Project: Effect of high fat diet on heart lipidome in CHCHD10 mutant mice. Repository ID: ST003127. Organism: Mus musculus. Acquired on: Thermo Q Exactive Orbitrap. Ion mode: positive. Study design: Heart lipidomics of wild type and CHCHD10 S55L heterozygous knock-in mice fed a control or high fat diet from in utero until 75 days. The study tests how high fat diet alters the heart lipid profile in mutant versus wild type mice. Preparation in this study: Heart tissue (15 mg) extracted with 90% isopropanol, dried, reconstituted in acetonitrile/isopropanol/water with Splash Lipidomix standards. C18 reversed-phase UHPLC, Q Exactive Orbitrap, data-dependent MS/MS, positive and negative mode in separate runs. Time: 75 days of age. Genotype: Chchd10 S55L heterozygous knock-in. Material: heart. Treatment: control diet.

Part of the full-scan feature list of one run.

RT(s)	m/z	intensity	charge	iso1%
392	1008.6977	2.6e5	1	74
392	599.3018	2.4e5	-	-
392	301.2882	2.4e5	-	-
393	502.2892	3.4e6	1	24
393	959.6062	5.0e5	1	45
393	462.2964	3.9e5	1	32
393	642.4774	2.4e5	-	-
395	511.3580	8.7e5	-	-
395	524.2715	5.7e5	1	30
395	532.3359	3.1e5	-	-
396	502.3255	1.6e6	1	29
396	1109.6598	1.0e6	1	46
396	1087.6778	7.6e5	1	66
396	518.2999	6.6e5	1	21
396	1102.6143	5.2e5	1	58
396	1080.6332	4.6e5	1	43
396	1131.6427	3.4e5	1	64
396	702.5342	2.5e5	-	-
397	639.2873	6.0e5	1	32
397	661.2700	3.0e5	1	29
397	646.3908	2.6e5	1	28
397	618.3600	2.4e5	-	-
398	623.3155	5.0e6	1	30
398	341.3042	1.7e6	1	27
398	645.2973	1.5e6	1	30
398	565.3126	5.7e5	1	30
398	598.4515	2.4e5	-	-
399	714.4675	8.2e5	1	51
399	636.4223	5.5e5	1	38
399	312.3617	4.0e5	-	-
399	742.4990	2.7e5	1	46
400	792.4096	4.5e5	1	53
400	424.3622	3.1e5	1	24
400	972.6228	2.4e5	1	72
402	526.3131	3.3e6	1	25
402	681.3413	2.6e6	-	-
402	695.3567	8.4e5	-	-
402	768.3726	3.2e5	-	-
402	878.5818	3.1e5	1	57
403	374.3021	3.3e6	1	24
403	335.2936	2.8e6	1	25
403	426.3567	2.8e6	1	34
403	700.3122	2.2e6	1	39
403	696.3790	2.0e6	-	-
403	710.3926	1.7e6	1	44
403	397.3780	1.4e6	1	29
403	390.2758	9.8e5	-	-
403	548.2944	7.5e5	1	28
403	1010.5990	7.5e5	1	52
403	680.3465	5.6e5	-	-
403	439.4249	5.0e5	1	27
403	597.3322	4.6e5	1	30
403	396.3573	4.3e5	1	30
403	678.3309	4.2e5	1	31
404	453.4404	6.7e5	1	33
404	581.2412	5.4e5	-	-
404	570.2766	3.0e5	-	-
405	358.3671	2.7e6	1	24
405	506.3598	1.6e6	1	34
406	504.3407	4.3e5	1	24
406	425.2652	2.8e5	1	36
406	506.3233	2.7e5	1	32
406	441.2392	2.5e5	1	31
408	623.3479	1.5e6	1	34
408	452.3726	1.3e6	1	29
408	532.3365	1.0e6	1	25
408	645.3294	4.6e5	1	41
409	324.2891	8.0e5	1	19
410	574.3858	2.5e5	1	33
414	536.3707	9.2e5	1	31
415	508.3759	2.3e6	1	29
415	460.2794	1.7e6	1	23
415	650.4385	1.6e6	1	38
415	482.2615	7.0e5	1	25
415	513.3186	3.0e5	1	31
416	430.3896	3.2e5	1	33
416	495.3079	2.7e5	1	24
416	535.3003	2.4e5	1	30
421	676.4540	2.4e5	1	51
423	468.3081	9.0e5	1	25
425	464.3132	4.7e6	1	24
425	486.2952	9.6e5	1	26
425	508.2772	4.3e5	1	26
425	440.3136	3.7e5	1	27
426	454.3886	3.3e6	1	31
427	280.2632	2.5e5	1	17
428	374.3025	7.0e5	1	22
428	397.3784	2.4e5	1	27
428	619.5016	2.4e5	1	37
430	311.2576	2.3e5	1	23
431	338.3413	5.9e5	1	25
431	638.4020	3.9e5	1	33
432	546.3526	1.3e6	-	-
432	482.4043	4.5e5	-	-
433	466.3297	2.5e5	1	31
434	511.3176	4.3e5	1	29
434	489.3354	2.4e5	1	31
436	563.2650	2.9e5	1	38
437	270.3152	1.1e6	1	21
437	550.3865	9.6e5	1	29
